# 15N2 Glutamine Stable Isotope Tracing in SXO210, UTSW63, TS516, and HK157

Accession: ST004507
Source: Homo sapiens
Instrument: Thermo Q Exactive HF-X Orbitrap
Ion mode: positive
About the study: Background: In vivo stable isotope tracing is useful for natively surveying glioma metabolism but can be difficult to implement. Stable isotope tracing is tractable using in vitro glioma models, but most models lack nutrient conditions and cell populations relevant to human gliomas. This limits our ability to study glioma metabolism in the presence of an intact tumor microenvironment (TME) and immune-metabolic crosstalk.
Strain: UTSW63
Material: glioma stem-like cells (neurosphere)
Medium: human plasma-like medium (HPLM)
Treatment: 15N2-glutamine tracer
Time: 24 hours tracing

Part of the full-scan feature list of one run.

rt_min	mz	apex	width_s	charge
6.94	123.044	1.2e5	8	-
6.94	226.044	1.2e5	9	-
6.94	119.049	5.1e4	8	-
6.94	95.049	3.6e4	11	-
6.94	89.034	3.3e4	81	-
6.96	165.054	1.9e5	9	-
6.96	242.018	7.7e4	8	-
6.96	382.846	2.2e4	6	-
7.00	159.076	3.0e4	34	-
7.00	337.886	2.0e4	12	-
7.00	205.943	1.9e4	14	-
7.02	129.065	6.8e4	46	-
7.02	236.028	2.2e4	5	-
7.04	177.088	1.0e5	6	-
7.04	147.076	8.4e4	19	-
7.04	130.086	5.0e4	9	-
7.04	158.081	3.6e4	6	-
7.04	220.055	3.1e4	5	-
7.04	204.122	2.4e4	11	-
7.04	398.849	2.0e4	8	-
7.06	123.940	9.1e4	18	-
7.06	320.872	5.9e4	36	1
7.06	112.075	3.8e4	8	-
7.06	257.999	2.8e4	14	-
7.06	93.021	2.3e4	19	-
7.08	182.092	9.4e4	8	-
7.08	336.846	3.0e4	6	-
7.08	208.934	2.3e4	21	-
7.08	127.050	1.9e4	8	-
7.10	247.078	5.0e4	11	-
7.10	322.909	4.6e4	32	-
7.10	172.975	3.4e4	16	-
7.10	277.088	1.9e4	5	-
7.11	380.867	2.1e4	14	-
7.11	258.851	2.0e4	21	-
7.13	338.882	6.5e4	32	-
7.13	98.984	2.4e4	8	-
7.15	198.973	1.1e5	6	-
7.15	155.010	8.8e4	5	-
7.15	239.105	8.0e4	5	-
7.15	214.947	7.5e4	7	-
7.15	122.056	3.0e4	9	-
7.15	299.060	2.1e4	14	-
7.17	198.083	2.0e5	8	-
7.17	174.032	1.5e5	13	-
7.17	208.169	5.9e4	22	-
7.17	170.096	5.2e4	36	-
7.17	359.027	3.9e4	20	-
7.17	341.016	2.8e4	26	-
7.17	294.875	2.4e4	7	-
7.17	382.875	2.4e4	13	-
7.17	167.996	1.9e4	23	-
7.19	264.034	2.4e5	7	-
7.19	223.063	1.2e5	75	-
7.19	304.898	6.7e4	35	-
7.19	269.017	5.9e4	5	-
7.19	327.029	5.7e4	7	-
7.19	169.037	5.1e4	10	-
7.19	237.115	4.7e4	14	-
7.19	214.983	4.5e4	7	-
7.19	195.122	3.6e4	18	-
7.19	75.100	2.8e4	16	-
7.19	270.147	2.7e4	15	-
7.19	109.101	2.6e4	26	-
7.19	403.177	2.5e4	33	-
7.19	120.065	2.4e4	36	-
7.19	141.065	2.2e4	10	-
7.19	207.158	2.1e4	14	-
7.19	373.943	2.1e4	11	-
7.19	224.062	1.9e4	30	-
7.21	395.169	2.2e5	6	-
7.21	280.007	2.2e5	9	-
7.21	417.150	1.9e5	6	-
7.21	273.999	1.3e5	7	-
7.21	276.065	1.3e5	7	-
7.21	74.097	1.2e5	9	-
7.21	439.133	9.8e4	6	-
7.21	199.085	9.7e4	7	-
7.21	461.114	8.0e4	6	-
7.21	208.117	7.8e4	20	-
7.21	315.984	7.3e4	8	-
7.21	261.096	7.1e4	6	-
7.21	126.970	7.0e4	29	-
7.21	477.088	6.4e4	6	-
7.21	343.003	5.6e4	8	-
7.21	189.073	5.6e4	14	-
7.21	321.105	5.5e4	5	-
7.21	190.107	5.5e4	7	-
7.21	298.047	4.8e4	8	-
7.21	118.068	4.0e4	8	-
7.21	300.859	3.9e4	8	-
7.21	278.028	3.8e4	8	-
7.21	223.080	3.4e4	25	-
7.21	190.071	3.3e4	9	-
7.21	303.902	3.3e4	13	-
7.21	169.133	3.2e4	23	-
7.21	381.144	3.1e4	8	-
7.21	260.024	2.9e4	7	-
7.21	116.107	2.6e4	13	-
7.21	421.171	2.3e4	7	-
7.21	77.625	2.3e4	9	-
7.21	77.580	2.1e4	8	-
7.21	141.912	1.9e4	11	-
7.21	97.064	1.9e4	14	-
7.23	380.147	1.1e5	7	-
7.23	295.981	1.1e5	7	-
7.23	224.833	1.0e5	8	-
7.23	408.118	6.7e4	7	-
7.23	114.110	6.6e4	16	-
7.23	228.231	5.5e4	6	-
7.23	300.010	5.0e4	8	-
7.23	331.958	4.7e4	7	-
7.23	84.063	4.1e4	42	-
7.23	244.932	4.1e4	42	-
7.23	165.930	3.9e4	13	-
7.23	178.035	3.7e4	14	-
7.23	278.902	3.4e4	29	-
7.23	439.976	3.1e4	9	-
7.23	424.002	3.0e4	6	-
7.23	90.074	3.0e4	16	-
7.23	446.074	2.6e4	7	-
7.23	402.128	2.6e4	7	-
7.23	194.997	2.5e4	16	-
7.23	353.940	2.2e4	8	-
7.23	248.035	2.0e4	13	-
7.25	186.123	5.2e4	18	-
7.25	385.127	4.2e4	8	-
7.25	185.128	4.0e4	5	-
7.25	194.102	2.5e4	19	-
7.25	290.268	2.0e4	18	-
7.25	136.112	2.0e4	12	-
7.27	205.067	1.2e5	9	-
7.27	114.893	6.2e4	13	-
7.27	128.070	4.3e4	18	-
7.27	274.273	2.5e4	8	-
7.29	78.955	1.7e5	12	-
7.29	133.982	1.0e5	16	-
7.29	131.129	2.6e4	7	-
7.29	263.073	2.5e4	8	-
7.29	426.882	2.5e4	7	-
7.29	328.159	2.4e4	8	-
7.31	98.918	1.3e5	15	-
7.31	160.107	7.9e4	11	-
7.31	208.934	3.3e4	5	-
7.31	235.079	2.5e4	6	-
7.31	270.953	2.2e4	5	-
7.31	337.886	1.8e4	5	-
7.33	82.945	1.3e5	14	-
7.33	203.052	1.2e5	16	-
7.33	219.025	8.2e4	12	-
7.33	98.919	3.0e4	6	-
7.33	279.038	2.4e4	6	-
7.33	308.008	2.0e4	6	-
7.35	380.867	3.2e4	8	-
7.35	139.987	2.2e4	18	-
7.35	392.870	2.0e4	9	-
7.37	114.892	1.1e5	12	-
7.37	193.001	5.1e4	21	-
7.37	202.037	4.3e4	7	-
7.37	331.043	4.1e4	16	-
7.37	480.916	2.8e4	6	-
7.37	206.077	2.4e4	6	-
7.39	170.032	1.5e5	4	-
7.39	147.022	6.9e4	8	-
7.39	422.957	4.9e4	12	-
7.39	307.025	4.6e4	12	-
7.39	406.983	3.8e4	15	-
7.39	322.999	3.1e4	14	-
7.39	424.994	2.9e4	14	-
7.39	145.096	2.8e4	20	-
7.39	107.085	2.0e4	8	-
7.41	76.039	6.9e4	13	-
7.41	268.131	4.5e4	21	-
7.41	155.081	3.6e4	8	-
7.41	292.034	2.9e4	9	-
7.43	336.086	1.3e5	6	-
7.43	149.956	5.1e4	12	-
7.43	177.134	5.0e4	3	-
7.45	259.049	7.4e4	7	-
7.46	400.038	2.4e5	9	-
7.46	86.060	1.6e5	8	-
7.46	186.033	1.3e5	15	-
7.48	184.073	2.4e5	6	-
7.48	271.142	2.4e5	13	-
7.48	389.178	2.3e5	8	-
7.48	537.192	2.2e5	6	-
7.48	362.082	1.9e5	7	-
7.48	137.132	1.7e5	14	-
7.48	210.053	1.6e5	11	-
7.48	465.142	1.5e5	13	-
7.50	295.102	1.6e5	11	-
7.50	515.211	1.6e5	5	-
7.50	449.115	1.5e5	8	-
7.50	77.636	1.0e5	10	-
7.50	77.625	1.0e5	11	-
7.52	224.831	2.3e5	13	-
7.52	354.023	1.8e5	11	-
7.52	300.858	1.6e5	10	-
7.52	365.067	1.3e5	10	-
7.52	87.055	1.1e5	13	-
7.54	207.988	2.1e5	8	-
7.54	329.091	2.0e5	8	-
7.54	300.861	2.0e5	7	-
7.58	210.133	1.0e5	5	-
7.60	180.002	1.6e5	5	-
7.60	74.060	1.6e5	8	-
7.60	200.040	1.4e5	9	-
7.62	81.044	8.4e4	10	-
7.62	406.984	5.3e4	5	-
7.64	178.058	2.1e5	8	-
7.64	74.097	1.5e5	17	-
7.64	215.124	1.3e5	6	-
7.64	216.014	1.1e5	8	-
7.64	122.056	8.0e4	10	-
7.64	194.032	7.4e4	5	-
7.64	320.872	6.3e4	6	-
7.64	344.981	6.2e4	5	-
7.64	422.957	5.6e4	5	-
7.64	117.102	5.3e4	9	-
7.64	396.841	4.7e4	5	-
7.64	244.932	4.6e4	5	-
7.64	273.972	4.4e4	6	-
7.66	112.112	3.5e4	6	-
7.66	84.063	3.5e4	7	-
7.68	122.078	4.1e4	6	-
7.68	125.071	3.5e4	6	-
7.71	227.943	2.0e5	6	-
7.71	259.891	1.8e5	7	-
7.71	301.876	1.4e5	10	-
7.71	303.872	1.2e5	7	-
7.71	392.910	1.0e5	8	-
7.71	114.893	9.9e4	13	-
7.71	332.093	9.2e4	6	-
7.71	212.838	9.1e4	7	-
7.71	322.999	8.9e4	9	-
7.71	214.835	7.6e4	5	-
7.71	450.868	6.7e4	9	-
7.71	170.854	6.2e4	6	-
7.71	146.092	5.7e4	9	-
7.71	269.099	4.7e4	3	-
7.71	198.861	4.3e4	6	-
7.71	254.979	3.6e4	5	-
7.73	315.078	1.8e5	6	-
7.73	390.913	1.8e5	9	-
7.73	231.062	1.2e5	8	-
7.73	245.915	7.4e4	9	-
7.73	334.082	7.4e4	6	-
7.73	250.024	5.9e4	9	-
7.73	112.050	5.0e4	5	-
7.75	293.097	2.0e5	6	-
7.75	308.090	1.7e5	7	-
7.75	292.101	1.7e5	5	-
7.75	709.069	1.5e5	8	-
7.75	162.075	1.1e5	11	-
7.75	156.983	1.1e5	3	-
7.75	203.931	1.1e5	9	-
7.75	198.097	9.9e4	7	-
7.75	130.159	9.0e4	11	-
7.75	177.043	8.7e4	7	-
7.75	187.955	5.2e4	5	-
7.75	239.105	4.9e4	5	-
7.75	195.122	4.2e4	8	-
7.77	170.057	2.4e5	5	-
7.77	717.058	1.9e5	7	-
7.77	302.070	1.3e5	6	-
7.77	180.086	1.2e5	8	-
7.77	210.079	1.1e5	9	-
7.77	127.019	1.1e5	8	-
7.77	165.975	8.9e4	5	-
7.77	144.981	5.1e4	13	-
7.79	364.902	2.3e5	8	-
7.79	97.028	1.9e5	7	-
7.79	253.031	1.5e5	6	-
7.79	127.038	1.5e5	7	-
7.79	334.952	1.5e5	5	-
7.79	310.973	1.4e5	5	-
7.79	257.136	1.3e5	7	-
7.79	166.107	1.3e5	9	-
7.79	473.943	1.3e5	7	-
7.79	366.900	1.1e5	8	-
7.79	170.988	7.9e4	7	-
7.79	222.083	7.5e4	8	-
7.79	348.068	6.7e4	10	-
7.79	77.637	6.0e4	9	-
7.79	88.021	4.7e4	16	-
7.79	118.062	3.6e4	15	-
7.81	524.056	2.4e5	9	-
7.81	273.017	2.3e5	7	-
7.81	626.946	2.2e5	7	-
7.81	118.108	2.2e5	10	-
7.81	294.999	2.1e5	8	-
7.81	80.049	1.9e5	9	-
7.81	545.028	1.9e5	5	-
7.81	428.034	1.7e5	9	-
7.81	580.022	1.7e5	9	-
7.81	642.920	1.7e5	7	-
7.81	103.052	1.3e5	5	-
7.81	511.899	1.2e5	3	-
7.81	101.071	1.2e5	12	-
7.81	610.974	1.2e5	5	-
7.81	406.886	1.1e5	8	-
7.81	205.081	9.8e4	9	-
7.81	350.927	9.2e4	7	-
7.81	300.859	8.2e4	13	-
7.81	459.965	7.8e4	6	-
7.81	75.056	7.7e4	7	-
7.81	73.789	7.2e4	9	-
7.81	450.016	6.1e4	6	-
7.81	773.944	5.6e4	6	-
7.81	213.159	5.6e4	13	-
7.81	77.580	5.2e4	9	-
7.81	124.039	5.2e4	21	-
7.81	82.052	5.1e4	11	-
7.81	122.096	4.9e4	15	-
7.83	187.957	1.8e5	6	-
7.83	126.030	1.5e5	8	-
7.83	172.073	1.5e5	8	-
7.83	811.107	1.1e5	3	-
7.83	833.092	1.1e5	5	-
7.83	171.981	7.6e4	10	-
7.85	702.069	2.3e5	8	-
7.85	169.058	2.0e5	6	-
7.85	602.003	1.7e5	7	-
7.85	340.029	1.5e5	3	-
7.85	172.152	7.4e4	7	-
7.85	371.977	7.4e4	5	-
7.85	768.086	6.5e4	9	-
7.87	136.061	1.7e5	18	-
7.87	207.013	1.4e5	5	-
7.87	379.052	1.3e5	6	-
7.87	153.041	1.1e5	6	-
7.87	724.050	1.1e5	6	-
7.87	207.123	6.6e4	3	-
7.87	128.070	4.9e4	6	-
7.87	206.066	2.8e4	12	-
7.89	224.981	2.5e5	6	-
7.89	363.078	9.6e4	5	-
7.89	131.052	6.5e4	5	-
7.89	250.992	4.9e4	5	-
7.89	109.076	4.8e4	9	-
7.89	192.037	4.3e4	5	-
7.89	237.115	4.3e4	13	-
7.89	340.899	3.9e4	6	-
7.89	437.010	3.4e4	6	-
7.91	191.040	1.3e5	6	-
7.91	266.966	1.2e5	6	-
7.91	97.039	4.2e4	12	-
7.91	117.102	3.7e4	12	-
7.91	322.076	3.1e4	6	-
7.91	403.177	2.6e4	8	-
7.91	158.012	2.1e4	7	-
7.91	84.055	2.0e4	8	-
7.93	344.064	1.4e5	9	-
7.93	392.869	3.7e4	6	-
7.93	214.983	2.1e4	7	-
7.94	474.114	1.9e5	9	-
7.94	473.117	1.7e5	9	-
7.94	496.096	6.6e4	8	-
7.94	495.100	5.6e4	8	-
7.94	376.896	3.4e4	8	-
7.94	194.996	3.0e4	6	-
7.94	102.127	2.9e4	9	-
7.94	517.081	2.5e4	7	-
7.94	290.267	2.4e4	9	-
7.94	115.094	2.1e4	9	-
7.94	468.852	1.9e4	6	-
7.96	380.867	3.8e4	5	-
7.96	518.078	3.3e4	6	-
7.96	260.906	3.3e4	11	-
7.96	475.111	2.6e4	6	-
7.96	84.063	2.3e4	9	-
7.96	534.053	2.3e4	9	-
7.96	107.966	2.2e4	6	-
7.96	406.984	2.2e4	5	-
7.96	294.876	2.0e4	5	-
7.98	177.024	2.2e5	6	-
7.98	192.998	1.9e5	6	-
7.98	155.042	1.2e5	7	-
7.98	160.901	9.6e4	14	-
7.98	304.898	6.8e4	9	-
7.98	172.975	5.3e4	40	-
7.98	338.883	4.8e4	7	-
7.98	398.848	4.7e4	6	-
7.98	320.872	4.4e4	9	-
7.98	518.898	4.3e4	8	-
7.98	134.057	4.0e4	7	-
7.98	208.972	4.0e4	5	-
7.98	396.841	3.4e4	8	-
7.98	534.872	3.3e4	7	-
7.98	244.932	3.1e4	11	-
7.98	517.902	2.4e4	6	-
7.98	278.902	2.2e4	5	-
7.98	513.943	2.0e4	6	-
7.98	273.973	2.0e4	6	-
7.98	452.878	1.8e4	6	-
8.00	144.927	1.4e5	19	-
8.00	181.028	1.3e5	15	-
8.00	87.055	8.3e4	9	-
8.00	322.908	4.4e4	8	-
8.00	227.063	2.2e4	7	-
